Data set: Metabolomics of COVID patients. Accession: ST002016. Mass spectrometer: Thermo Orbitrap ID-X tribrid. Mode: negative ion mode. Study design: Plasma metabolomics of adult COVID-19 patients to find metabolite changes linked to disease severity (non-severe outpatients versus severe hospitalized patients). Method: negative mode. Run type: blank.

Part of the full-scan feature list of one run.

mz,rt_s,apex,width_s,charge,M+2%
428.227,795,2.6e4,3,-,-
219.000,795,2.4e4,140,-,-
313.158,795,2.3e4,139,-,-
118.990,795,1.7e4,5,-,-
157.008,795,1.6e4,20,-,-
276.985,796,5.2e4,151,-,-
154.989,796,2.9e4,153,-,-
318.975,796,2.4e4,89,-,-
268.862,796,1.8e4,18,-,-
324.985,796,1.6e4,3,-,-
381.008,796,1.5e4,7,-,-
130.939,796,2.0e4,3,-,-
520.821,796,1.7e4,5,-,-
201.072,796,1.7e4,3,-,-
110.973,796,1.4e4,4,-,-
515.003,797,2.1e4,69,-,-
274.989,797,2.0e4,55,-,-
274.950,797,1.8e4,25,-,-
449.033,797,1.6e4,4,-,-
290.981,797,1.6e4,5,-,-
284.925,797,1.5e4,7,-,-
219.946,797,1.4e4,2,-,-
382.986,797,2.0e4,62,-,-
244.919,797,1.4e4,17,-,-
341.171,797,1.4e4,5,-,-
174.948,797,1.9e4,4,-,-
212.992,797,1.6e4,8,-,-
438.992,797,1.5e4,15,-,-
353.192,798,1.9e4,15,-,-
315.020,798,2.2e4,30,-,-
262.912,798,1.7e4,6,-,-
208.980,798,1.7e4,9,-,-
401.013,798,1.7e4,11,-,-
312.165,799,7.0e4,236,-,-
508.197,799,4.7e4,83,-,-
401.033,799,2.5e4,140,-,-
366.992,799,1.6e4,3,-,-
447.899,799,1.4e4,3,-,-
219.874,799,1.3e4,4,-,-
338.999,799,1.9e4,6,-,-
